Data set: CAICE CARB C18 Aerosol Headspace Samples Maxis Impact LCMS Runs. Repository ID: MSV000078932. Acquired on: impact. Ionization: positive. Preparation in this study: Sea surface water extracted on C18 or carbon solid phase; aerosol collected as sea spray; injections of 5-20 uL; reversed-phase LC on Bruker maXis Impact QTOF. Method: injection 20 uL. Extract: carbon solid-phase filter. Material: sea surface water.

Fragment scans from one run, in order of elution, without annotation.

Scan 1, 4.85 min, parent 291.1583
131.0601:5.2,132.9954:5.2,178.9237:5.4,190.1215:5.9,198.1869:5.2,209.0917:9.1,222.0891:7.1,223.1153:5.2,235.1030:5.8,247.1006:18.8,248.1063:46.7,249.1133:8.4,250.1189:6.1,262.1176:7.3,274.1385:13.3,275.1364:5.5,289.0101:5.9,291.1626:100.0

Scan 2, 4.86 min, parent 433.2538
196.0845:12.9,220.9723:11.8,229.1790:15.2,236.1066:56.3,237.1400:12.9,238.1117:11.8,252.1388:11.1,260.9899:13.1,261.1184:12.1,273.1790:11.8,290.0522:11.8,300.1252:11.1,324.8529:11.6,363.1710:13.6,375.2504:12.9,406.1980:13.1,419.2418:21.6,433.2568:100.0

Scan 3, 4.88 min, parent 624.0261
393.9688:3.3,455.9858:3.3,475.9949:2.0,477.9907:5.4,540.0048:11.5,558.0148:3.8,622.0280:100.0

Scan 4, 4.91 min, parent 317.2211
112.9367:6.2,131.0624:7.1,132.0670:20.2,133.0797:8.4,145.0799:12.6,159.0918:7.6,181.0740:6.8,215.1577:30.0,216.1571:8.6,243.1496:100.0,244.1526:8.8,248.1038:7.4,261.1603:8.5,287.8383:6.4,291.1573:22.1,299.2448:13.8,315.2446:7.4,317.2241:23.3

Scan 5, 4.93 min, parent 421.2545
122.8406:9.3,184.8856:16.9,213.1302:9.9,221.0786:8.9,236.1079:78.6,237.1101:20.5,241.1006:8.7,246.8716:9.5,249.1188:8.7,269.1189:8.9,273.0706:10.0,291.1778:9.3,292.9908:8.9,403.2454:17.0,404.2551:12.1,406.2326:20.3,419.1931:23.3,421.2591:100.0

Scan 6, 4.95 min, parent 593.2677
177.1130:7.8,211.1044:8.8,247.0990:10.6,289.1435:5.7,290.1559:18.0,303.1252:50.6,304.1301:12.3,305.1306:7.5,383.1928:6.6,384.1895:5.9,486.2352:5.4,497.1943:6.3,498.1891:6.9,550.2245:11.9,551.2267:10.5,576.2533:7.3,577.2474:10.3,593.2758:100.0

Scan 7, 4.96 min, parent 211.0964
97.1309:24.5,130.0672:31.6,138.1142:41.8,141.0486:42.9,152.0699:26.5,153.0450:36.8,167.0638:100.0,168.0583:43.9,170.0717:52.1,171.0825:52.1,183.0724:29.6,184.0883:78.6,185.0695:35.7,193.0695:38.8,194.0756:81.6,195.0767:57.2

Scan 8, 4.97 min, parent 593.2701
247.0989:17.4,248.1028:4.9,288.1411:4.5,289.1408:8.3,290.1504:17.8,303.1241:58.3,304.1321:19.8,305.1424:10.1,383.1868:5.7,384.1918:6.1,455.1626:9.1,496.1870:4.9,498.1917:4.6,550.2181:17.5,551.2319:4.6,576.2496:10.2,577.2531:5.6,593.2750:100.0

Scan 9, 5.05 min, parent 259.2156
66.0735:6.5,98.9716:9.8,131.0602:8.0,132.0699:40.3,134.0686:5.9,139.9973:7.2,145.0768:10.8,146.0773:12.6,158.9961:7.0,160.1113:5.9,169.0676:5.9,187.1220:7.3,188.1364:6.6,222.0824:6.2,223.9503:6.4,230.1526:7.6,243.1522:5.9,259.2185:100.0

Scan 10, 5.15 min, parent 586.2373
146.0926:21.5,155.0615:18.2,262.7310:20.4,265.1669:20.1,289.1376:29.9,329.9769:19.3,420.9579:18.2,489.1556:28.1,490.1589:31.8,491.1705:25.2,527.1801:20.8,528.1725:25.5,543.0784:24.8,543.1917:63.2,568.7839:19.3,569.2205:100.0,570.2112:41.6,584.2468:20.1

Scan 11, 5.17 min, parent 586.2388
105.0082:4.8,146.0926:7.0,167.0645:5.9,236.1047:7.4,261.1444:5.0,289.1422:6.4,300.1979:5.2,328.8654:4.8,338.9801:4.8,376.1510:4.8,489.1638:6.3,490.1649:7.3,543.1901:9.1,544.2097:5.3,569.2172:15.0,570.2266:14.1,571.2501:7.4,586.2446:100.0

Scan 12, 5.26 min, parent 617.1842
248.9236:10.9,260.8745:11.1,276.9553:10.0,290.9250:13.1,309.9498:10.2,320.0899:100.0,321.0893:47.0,331.9486:21.2,351.9585:14.2,373.9671:9.9,393.9741:15.4,413.9762:18.3,415.9846:14.5,457.9945:10.0,475.9949:16.4,477.9950:22.3,540.0002:38.8,558.0222:21.0

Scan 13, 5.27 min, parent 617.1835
268.9917:7.0,311.0013:8.0,320.0922:100.0,321.0941:33.0,323.2099:25.8,329.9614:7.9,331.9566:11.7,373.9647:8.6,393.9729:19.2,395.9612:7.4,413.9673:15.1,415.9684:10.3,455.9918:11.3,457.9903:8.2,475.9960:20.8,477.9897:11.8,540.0063:56.4,558.0146:19.7

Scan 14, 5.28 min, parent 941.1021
185.8847:9.9,265.9251:9.3,317.1472:9.5,320.0920:100.0,321.0924:26.2,321.1472:8.9,322.0958:14.9,322.1350:9.5,433.0096:10.5,506.8269:11.2,548.8304:10.1,660.3923:9.5,664.0357:9.1,673.7712:10.1,696.8521:8.9,758.7833:10.1,801.9296:10.7,919.8755:10.5

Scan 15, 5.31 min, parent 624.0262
393.9702:3.7,413.9767:3.3,455.9851:3.5,475.9964:3.6,477.9878:6.4,540.0071:14.4,541.0193:3.2,558.0148:2.3,622.0302:100.0,624.0342:2.5

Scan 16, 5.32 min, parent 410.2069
97.0427:10.7,119.0617:13.2,144.9412:9.9,194.1625:11.3,228.9745:10.9,241.1612:11.7,275.1305:100.0,275.1665:17.7,276.1304:25.1,277.2301:12.1,286.1160:34.0,287.1035:9.9,292.1538:53.1,293.1545:10.7,359.2505:9.9,376.1554:17.9,393.1934:15.8,394.2089:14.6

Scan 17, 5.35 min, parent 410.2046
212.0923:13.3,247.1008:24.3,248.0949:12.8,254.9572:14.7,261.1254:18.2,275.1280:100.0,276.1299:29.0,277.1445:20.6,286.1123:27.8,292.1608:33.9,293.1628:20.1,296.0949:14.2,313.1175:14.2,325.8648:13.0,367.9258:13.0,376.1837:14.7,377.1716:13.5,393.1887:20.9

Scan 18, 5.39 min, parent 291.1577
132.0775:6.8,134.0963:6.8,143.0679:7.1,158.0697:5.6,159.0459:5.8,216.9238:5.4,224.9572:5.6,235.0835:5.6,236.0958:6.5,237.1157:6.1,247.0939:24.4,248.1036:31.0,250.1160:7.0,257.2036:5.8,271.0882:5.6,274.1431:10.4,289.2402:5.6,291.1618:100.0

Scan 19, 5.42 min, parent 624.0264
393.9722:2.6,413.9745:2.8,415.9762:2.1,455.9869:3.1,475.9937:2.0,477.9893:5.0,540.0038:12.6,558.0179:3.1,622.0286:100.0,624.0338:2.4

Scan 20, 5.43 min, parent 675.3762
171.1038:5.1,189.1144:5.5,227.1327:9.8,243.1510:25.6,244.1548:7.3,261.1765:5.9,331.8759:3.9,388.8968:4.3,391.2139:3.9,415.2332:8.6,416.2464:4.9,469.2585:5.5,487.2754:22.3,488.2798:4.8,505.2872:8.5,506.2846:5.9,657.3621:4.9,675.3843:100.0

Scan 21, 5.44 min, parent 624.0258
393.9709:3.6,413.9781:2.6,415.9700:4.3,455.9852:3.3,475.9969:4.4,477.9915:5.8,540.0058:11.6,558.0164:3.8,622.0290:100.0,624.0345:3.7

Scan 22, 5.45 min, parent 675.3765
97.1034:4.7,125.0967:11.3,171.1006:6.6,189.1073:5.1,243.1485:26.0,244.1509:6.3,261.1662:11.0,335.1940:6.3,347.7841:4.6,397.2212:4.6,415.2318:15.1,487.2821:26.4,488.2903:16.1,505.2905:10.6,506.2983:4.9,507.3107:8.8,657.3725:5.7,675.3857:100.0

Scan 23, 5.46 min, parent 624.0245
331.9529:2.1,393.9717:2.3,413.9765:2.2,455.9928:2.2,477.9898:3.1,540.0066:11.0,558.0164:3.7,622.0294:100.0

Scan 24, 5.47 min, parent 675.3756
147.0339:22.4,171.1079:21.1,171.1320:21.1,187.0089:22.4,208.9906:30.4,227.1278:42.6,243.1528:100.0,243.2732:27.4,292.9587:23.6,340.9429:21.9,487.1413:21.1,487.2785:30.4,505.2935:30.8,506.2884:24.9,534.9028:23.6,550.8357:21.1,556.7787:21.5,657.3734:33.3

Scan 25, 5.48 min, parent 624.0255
351.9614:2.5,393.9714:3.2,415.9711:2.7,455.9879:3.0,475.9979:2.4,477.9880:6.4,540.0038:12.8,541.0075:2.4,558.0175:3.0,622.0286:100.0

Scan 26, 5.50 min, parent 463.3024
208.0287:11.6,235.0977:16.6,241.9785:14.9,260.8843:13.0,264.1361:16.8,278.1605:14.9,279.1591:14.6,292.1685:14.1,321.0797:12.2,360.2577:14.6,381.0007:13.0,393.9604:15.7,406.2412:46.7,420.2525:24.0,421.2822:12.7,434.2683:12.4,451.7369:13.0,463.3088:100.0

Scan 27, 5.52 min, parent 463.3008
135.0052:9.7,184.0917:11.5,264.1425:27.1,278.2046:9.5,292.1732:14.2,292.1972:15.2,293.1709:9.7,342.1153:10.7,346.1989:9.7,390.9037:11.9,392.2284:18.0,398.9532:9.9,407.2292:9.9,420.2447:12.5,421.2399:15.0,434.2657:18.6,445.3232:9.7,463.3036:100.0

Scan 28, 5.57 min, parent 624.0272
331.9545:2.3,351.9623:2.0,393.9719:3.6,413.9794:2.6,455.9880:5.0,475.9945:3.8,477.9901:5.6,540.0074:11.5,558.0173:3.9,622.0283:100.0,624.0291:2.5

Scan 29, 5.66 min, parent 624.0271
331.9533:2.0,393.9723:3.4,455.9886:3.3,475.9924:4.0,477.9874:4.1,540.0066:10.4,541.0125:2.1,558.0146:3.0,622.0288:100.0

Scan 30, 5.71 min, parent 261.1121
98.9734:10.5,102.0321:8.2,111.8785:8.2,115.0728:7.0,116.9835:8.4,117.0545:8.7,119.0592:7.5,143.0614:75.7,144.0650:7.5,144.9580:7.0,184.1564:9.8,218.0912:9.1,225.1393:7.7,233.0991:7.9,235.0961:7.2,244.1549:8.9,248.3080:8.0,261.1160:100.0

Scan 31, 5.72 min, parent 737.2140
89.0644:14.2,115.0387:12.0,217.0792:14.2,320.0899:13.5,397.1044:10.4,406.9603:12.0,413.0563:11.5,439.1760:13.0,440.1251:100.0,441.1322:14.5,442.6876:10.4,466.8652:10.7,481.0730:21.4,524.9241:10.7,534.7786:11.2,546.8900:13.7,549.2917:13.0,613.8620:14.0

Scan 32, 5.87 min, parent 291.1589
131.0648:9.6,131.9565:9.6,171.0852:10.0,172.1087:11.7,187.9319:11.3,196.0876:10.2,201.1402:10.2,209.0941:12.0,221.0851:18.7,247.0918:24.6,247.1287:11.5,248.1087:23.5,249.1103:18.9,249.8992:9.8,274.1467:12.6,276.1684:9.8,289.1469:9.8,291.1612:100.0

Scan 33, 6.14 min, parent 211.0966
113.0531:8.7,116.8609:11.3,128.1197:13.1,129.9788:5.4,132.9611:8.0,140.0443:10.1,155.0591:10.6,157.0787:9.9,167.0637:18.1,183.0800:11.3,184.0842:10.6,185.0999:10.6,194.0768:10.6,194.0988:10.3,195.0808:6.6,207.0664:12.0,211.0998:100.0

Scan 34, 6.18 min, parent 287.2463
71.9570:73.4,80.9731:39.2,86.9675:27.8,95.0937:51.9,119.0596:59.5,145.0730:100.0,146.0765:63.3,159.0890:56.9,205.0767:35.4,209.1374:40.5,215.1150:40.5,218.1265:38.0,241.9415:63.3,244.1146:48.1,248.1264:49.3,263.1440:63.3,271.1750:62.0,274.1367:50.6

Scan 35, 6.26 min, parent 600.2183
172.9839:7.8,193.0503:10.0,288.0984:7.6,298.1078:8.7,303.1242:100.0,304.1266:38.1,311.9807:9.2,348.2330:7.6,367.2548:7.4,426.4676:7.9,430.8274:7.6,502.1688:9.7,504.1302:7.6,506.8048:7.4,521.2402:9.5,584.2203:11.5,585.2219:10.8,600.2266:54.0

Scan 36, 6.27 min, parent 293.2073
132.0661:7.4,145.0800:11.2,149.0882:8.3,159.0889:7.2,167.9215:8.1,168.0710:6.7,182.9252:7.7,187.1231:7.0,209.0957:7.4,248.1036:43.2,249.0991:13.5,263.1276:7.6,273.1115:9.1,275.1277:8.1,288.1389:12.0,291.1625:100.0,291.1983:8.8,293.2046:14.4

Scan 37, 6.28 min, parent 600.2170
129.9902:9.8,155.1012:7.3,202.2274:8.6,275.0987:7.7,287.0968:8.6,303.1254:100.0,304.1263:32.0,305.1445:8.1,344.9788:7.5,397.8099:8.3,503.1363:11.1,542.1521:8.0,545.1566:7.7,558.1871:10.8,583.2269:8.6,584.1943:8.0,585.2124:11.4,600.2228:42.3

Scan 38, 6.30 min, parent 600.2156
175.0326:12.7,184.9723:16.2,206.9918:13.2,228.9897:14.3,266.8957:14.0,267.1426:12.1,290.1542:15.9,303.1230:100.0,304.1248:14.8,320.0899:22.1,322.1281:14.0,330.9494:11.9,353.0886:12.9,415.8292:14.0,494.1711:13.5,537.3431:12.9,584.2187:14.6,600.2145:36.1

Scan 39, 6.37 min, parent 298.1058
100.9902:9.4,108.0788:8.7,117.9662:8.1,136.0955:8.7,153.0991:8.2,185.8928:7.5,198.9957:9.6,200.9864:7.8,208.9908:7.2,225.1869:6.7,227.0767:9.7,253.9578:6.5,263.7892:8.2,269.1091:9.9,271.0981:10.5,272.0985:6.5,282.3255:9.3,298.1092:100.0

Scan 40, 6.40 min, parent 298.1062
104.9900:5.9,105.9068:7.4,143.0965:7.4,167.1057:6.7,181.0542:5.8,183.0867:5.9,198.9970:10.7,208.9907:12.8,219.1232:6.4,226.7654:7.1,242.1054:5.9,247.1062:6.5,256.9774:6.7,271.1021:8.0,272.0959:7.7,274.9746:7.2,281.0849:6.2,298.1104:100.0

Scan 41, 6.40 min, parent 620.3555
267.9464:15.1,269.9387:23.2,310.9946:9.3,333.9467:9.3,351.9664:11.7,393.9742:25.1,395.9713:11.8,397.2205:10.8,413.9791:10.6,415.9753:10.9,455.9873:22.2,475.9900:36.0,477.9877:48.8,478.9769:9.2,520.0021:10.7,540.0074:100.0,541.0056:9.5,558.0102:41.7

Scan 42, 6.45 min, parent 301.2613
86.9322:5.5,91.0561:11.4,113.0573:5.9,124.9746:5.5,125.0613:6.1,132.0692:10.2,171.1216:5.3,179.1102:6.3,210.9962:5.3,212.2371:17.2,212.2691:6.5,217.1232:6.1,247.1062:5.3,247.8570:6.1,262.2286:5.8,299.1129:16.5,299.2398:6.9,301.2650:100.0

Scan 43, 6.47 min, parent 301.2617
91.0527:4.2,95.0859:5.0,107.0847:5.3,132.0672:26.9,137.1019:5.3,145.0790:5.6,155.9592:4.1,181.1598:4.5,208.9858:4.1,212.2334:7.2,244.1672:4.0,255.2875:4.4,256.9805:4.9,271.1028:4.1,298.2716:5.6,299.0242:3.9,299.1113:11.2,301.2634:100.0

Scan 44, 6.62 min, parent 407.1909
121.0358:9.6,137.9766:10.3,175.0327:11.1,186.9981:14.5,188.0029:10.1,217.1584:15.3,236.1066:12.1,274.9835:15.3,282.1689:11.1,291.1035:9.9,313.1164:9.9,325.1654:11.8,337.1299:11.8,352.1330:10.3,364.1457:100.0,365.1461:19.7,366.1470:20.4,398.1514:14.5

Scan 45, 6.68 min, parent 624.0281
331.9601:2.4,333.9473:2.1,393.9720:3.0,415.9741:3.0,455.9910:2.3,475.9894:2.3,477.9904:5.6,540.0045:12.9,541.0105:2.8,558.0152:5.2,622.0294:100.0,624.0331:3.6

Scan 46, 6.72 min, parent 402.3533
99.9975:11.6,107.0827:13.5,239.1349:11.6,241.1409:16.1,256.9645:16.4,274.1134:12.9,283.2623:100.0,283.3356:12.9,284.2747:33.3,296.9920:12.1,299.9774:14.0,337.0728:11.9,360.0312:18.5,376.2761:13.2,385.2122:12.4,388.0388:12.4,389.0250:13.2,392.0204:12.7

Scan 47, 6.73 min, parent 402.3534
104.9917:6.6,159.0939:6.4,182.9656:6.3,196.0903:5.9,260.0145:6.8,278.8814:5.9,283.2639:100.0,284.2673:23.3,285.2701:15.3,347.0058:9.9,353.6979:7.0,362.1233:6.8,378.0397:14.6,380.0427:22.4,388.0233:6.1,390.0345:6.1,399.3622:6.2,402.3549:9.5

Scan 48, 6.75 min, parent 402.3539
98.8691:4.8,104.9912:6.8,115.0792:4.6,119.9573:4.6,184.0889:4.7,202.8642:5.0,211.1585:4.2,217.0674:5.3,253.0967:4.5,258.8939:4.1,283.2653:100.0,284.2663:34.2,285.2714:5.3,287.9498:4.6,340.3225:4.4,378.0435:15.2,388.0467:4.2,389.0264:4.2

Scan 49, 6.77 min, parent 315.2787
98.9730:6.9,121.0357:6.4,127.0259:7.6,132.0688:25.3,145.0767:7.7,146.0806:14.9,159.0920:7.4,161.1018:6.8,168.9151:6.3,185.1048:9.3,186.9926:7.4,191.8916:7.1,214.9574:7.4,235.1846:7.4,299.1996:6.8,306.8111:6.4,308.9569:7.2,315.2804:100.0

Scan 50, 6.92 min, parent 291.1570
75.0170:29.7,122.8651:33.3,141.1338:37.6,154.1346:33.9,159.0966:31.5,163.0411:28.5,168.9334:40.0,179.0731:26.7,187.1125:24.9,210.1164:25.5,221.1000:25.5,235.1019:53.9,247.0987:58.8,248.1050:100.0,257.1084:29.1,263.1506:30.9,274.1533:28.5,289.1561:38.2

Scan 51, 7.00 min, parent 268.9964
65.0590:6.2,98.9841:100.0,100.9883:8.5,104.9903:7.8,109.1006:8.7,128.9494:9.0,139.0789:8.1,168.9332:8.0,184.8831:8.0,186.9971:7.4,211.1523:6.4,221.1028:5.5,222.1300:3.9,224.1231:4.8,227.9438:7.2,238.0998:9.9,241.0546:5.7,247.9290:8.5

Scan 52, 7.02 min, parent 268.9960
48.0338:7.5,92.0544:6.8,98.9829:100.0,99.9856:8.3,100.9890:14.1,104.9916:10.9,113.0236:6.1,131.0854:7.8,135.0029:8.7,159.0815:5.2,160.9101:5.7,186.9954:7.6,209.9289:7.3,211.1061:7.6,223.1210:4.3,252.1582:5.7

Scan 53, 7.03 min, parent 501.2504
104.9900:8.1,159.0764:7.8,163.1071:7.8,172.9815:7.6,182.0872:7.1,186.8894:7.5,186.9967:13.3,201.0940:7.6,223.0715:8.3,278.8983:8.8,279.1640:7.1,292.0985:8.3,338.9723:7.3,363.3329:8.6,394.8650:8.1,406.7921:8.3,452.0247:8.5,501.2578:100.0

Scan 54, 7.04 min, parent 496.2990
104.9950:16.0,129.9903:15.1,141.0650:59.4,150.0611:17.3,159.0779:48.4,160.0914:15.4,186.9990:17.0,195.2227:15.7,201.0894:100.0,202.1010:21.7,219.1998:19.5,257.1179:17.0,262.9814:22.6,307.1266:20.1,344.9792:16.7,367.1454:53.5,369.1859:17.9,453.9080:17.0

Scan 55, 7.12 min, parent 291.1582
129.9880:27.6,131.0831:37.0,132.0707:37.0,167.9138:36.2,219.0963:33.1,221.0939:45.7,222.1003:40.9,232.1693:43.3,234.1003:34.6,236.0999:33.1,245.1035:36.2,248.1042:100.0,249.1002:36.2,250.1087:41.7,263.1310:34.6,273.1169:39.4,274.1427:29.1,289.2776:44.1

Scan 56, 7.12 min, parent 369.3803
124.8968:9.5,163.0791:9.8,220.9786:8.6,248.9696:10.7,265.0408:8.6,266.9250:8.7,267.0160:8.4,267.8907:10.6,281.0342:8.9,283.2520:8.4,283.2765:9.3,297.9731:9.8,312.2021:8.6,319.0129:8.7,324.3258:100.0,325.3321:43.9,325.4056:9.5,367.2168:10.0

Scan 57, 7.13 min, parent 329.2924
63.0646:3.6,111.0848:3.3,131.0613:3.8,131.9747:3.1,132.0705:9.0,137.0903:3.6,145.0778:14.9,146.0904:8.2,149.0615:5.9,160.0988:3.1,184.8930:3.6,215.1440:3.2,225.0468:3.3,240.2695:3.8,271.1257:3.1,306.7589:3.4,308.0523:3.1,329.2959:100.0

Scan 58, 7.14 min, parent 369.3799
133.1011:6.6,207.9541:7.0,262.9782:8.4,283.0043:9.8,283.2553:13.6,286.9284:9.1,287.1945:7.7,290.9589:9.1,293.1800:6.7,296.9441:8.1,311.1383:7.0,313.8414:7.0,322.2780:8.3,324.3264:100.0,325.3308:44.7,325.7021:6.6,326.3343:6.9,367.7275:9.5

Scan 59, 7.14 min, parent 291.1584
79.1015:13.2,106.0685:10.3,147.0411:12.7,159.0914:13.5,169.0753:10.0,178.9159:11.2,193.7970:10.5,235.0911:10.8,246.0975:8.3,247.1124:11.7,248.1122:33.5,249.1096:9.8,249.1157:22.5,263.1374:11.7,274.1234:8.6,275.1416:8.3,283.2252:12.2,291.1619:100.0

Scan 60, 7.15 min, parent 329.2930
98.9760:4.5,132.0685:12.0,135.0444:6.7,146.1047:4.5,149.0615:10.1,167.1083:5.3,175.1273:4.5,180.9806:5.1,191.1102:5.2,201.1431:4.9,209.0999:5.6,215.1674:4.4,240.2699:10.0,277.7139:5.2,287.1003:4.7,315.9658:4.4,327.1441:5.4,329.2971:100.0

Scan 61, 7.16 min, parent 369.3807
98.9681:3.6,121.0314:3.8,123.1208:3.9,129.9880:4.2,175.1405:3.9,216.9211:4.2,226.9122:4.1,267.9917:4.2,284.7701:5.0,312.1529:3.9,324.3271:100.0,325.3270:13.8,325.3993:3.8,326.3317:8.6,358.2188:4.1,358.3091:5.1,367.3083:4.1,369.3844:20.1

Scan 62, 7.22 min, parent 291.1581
98.9859:50.0,111.0765:56.4,129.9880:65.4,132.0822:56.4,141.1031:78.2,149.0276:52.6,185.1293:56.4,185.8632:65.4,195.0782:66.6,220.0898:53.8,232.0876:80.8,235.1024:52.6,246.1071:48.7,247.0990:56.4,248.1101:100.0,256.9616:61.5,274.1367:52.6,274.9803:65.4

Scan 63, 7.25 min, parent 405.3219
131.0589:15.1,132.0688:26.2,133.0726:8.9,145.0771:18.1,171.0909:15.1,173.1076:14.0,184.8935:11.9,185.1102:12.1,186.1153:11.4,213.1401:11.3,267.1861:9.6,269.1995:9.9,281.2084:21.6,302.1236:8.9,307.1421:8.8,337.2664:19.3,380.0453:12.7,405.3254:100.0

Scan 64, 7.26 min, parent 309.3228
98.0779:14.5,98.9859:10.2,151.9818:8.6,158.0898:11.6,174.0842:11.2,174.9405:7.1,195.1197:7.1,208.9820:6.9,237.1082:12.6,239.9752:9.5,263.1793:8.3,263.9121:12.6,263.9477:10.0,281.9717:7.8,288.8922:7.4,307.2153:6.9,307.3181:20.9,309.3271:100.0

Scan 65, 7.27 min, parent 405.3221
104.9920:10.9,132.0687:62.3,133.0727:12.5,158.0822:16.3,159.0939:16.5,171.0890:14.0,172.1021:17.0,185.1125:15.8,187.1217:13.7,199.1246:19.8,200.1259:11.2,269.2034:52.4,270.2047:11.9,281.2026:10.5,349.2739:15.6,362.1282:10.2,380.0350:12.2,405.3262:100.0

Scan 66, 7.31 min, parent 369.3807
112.9685:8.3,158.0993:14.5,158.9635:8.9,159.1000:12.6,213.1681:7.3,232.1692:7.7,249.1076:7.6,253.9105:7.8,261.9576:7.7,263.9735:8.0,272.9435:7.7,281.7146:7.8,282.2823:7.6,299.1549:10.5,324.3280:100.0,325.3303:21.3,326.3352:11.1,369.3849:28.6

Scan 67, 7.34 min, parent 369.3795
104.9899:6.2,132.0684:5.5,158.0948:5.4,184.8938:5.1,195.0753:5.4,200.8160:9.9,201.0415:5.5,206.1944:6.5,209.1172:5.5,211.1985:5.4,240.9280:5.4,290.9518:5.4,308.9535:5.3,324.3264:100.0,325.3328:14.3,325.9510:5.5,326.3224:6.1,369.3833:14.2

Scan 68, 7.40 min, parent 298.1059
117.0523:52.8,135.0791:47.2,153.1853:43.8,197.9828:62.9,198.9920:100.0,200.9936:52.8,208.9946:68.5,215.9001:52.8,219.1761:66.3,232.8939:62.9,254.9667:41.6,255.1890:68.5,271.0943:69.7,273.8271:51.7,287.1133:50.6,288.9969:47.2,289.1122:50.6,292.9859:56.2

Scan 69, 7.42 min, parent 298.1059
98.9819:10.0,135.1207:8.7,150.9881:8.9,159.0864:13.9,164.1193:11.1,168.0530:9.6,192.9094:10.2,196.9350:11.3,198.9931:10.4,208.9920:16.3,209.1143:9.4,219.1437:9.4,221.1264:9.8,240.2309:10.7,240.9866:9.8,267.9916:9.4,289.1254:8.9,298.1077:100.0

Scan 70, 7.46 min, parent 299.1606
57.0842:93.1,130.1149:82.7,168.1715:86.2,194.9613:93.1,198.9930:86.2,200.9892:70.7,208.9934:70.7,209.0135:79.3,210.9908:65.5,215.9351:77.6,216.9502:65.5,237.1678:69.0,242.2785:74.2,248.9349:89.7,271.0888:75.8,271.1388:70.7,294.9633:72.4,299.1573:100.0

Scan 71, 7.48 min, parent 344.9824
104.9931:11.6,131.0694:5.9,132.0750:8.7,145.0781:11.8,146.0782:6.4,180.9725:5.9,208.9849:5.1,216.9181:5.6,243.1841:6.3,262.9779:7.4,263.2697:5.7,265.9966:6.1,272.2238:9.2,283.1516:6.7,285.2266:5.6,342.4021:5.6,343.3116:100.0,343.3717:5.9

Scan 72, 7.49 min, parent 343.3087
99.0848:6.2,105.0022:4.8,132.0692:22.5,145.0779:6.9,147.1183:8.0,173.1173:4.7,180.9832:5.9,201.9193:5.1,205.0965:7.4,214.9224:5.4,215.0536:5.4,253.0367:7.5,262.9808:5.1,274.1266:5.9,330.1685:6.2,341.1338:5.2,341.2954:6.3,343.3107:100.0

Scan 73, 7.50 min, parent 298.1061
98.9760:11.2,128.9561:8.4,137.0670:11.4,156.8844:7.0,176.8790:10.5,180.9672:5.3,194.0601:8.0,198.9951:7.2,200.9916:14.6,208.9930:10.8,210.9500:7.2,220.9076:9.3,226.1339:9.7,256.1779:7.6,258.9639:4.4,271.1126:9.7,272.0958:5.5,298.1087:100.0

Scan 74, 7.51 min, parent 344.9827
104.9892:9.0,105.0348:5.0,132.0689:13.2,140.0679:5.1,145.0742:9.0,146.0790:5.6,159.0914:5.7,161.1119:4.0,180.9725:5.0,184.8830:4.6,215.1586:5.0,221.1559:4.4,245.9073:5.5,262.9785:7.6,275.2472:4.3,309.2611:4.0,314.2044:5.4,343.3122:100.0
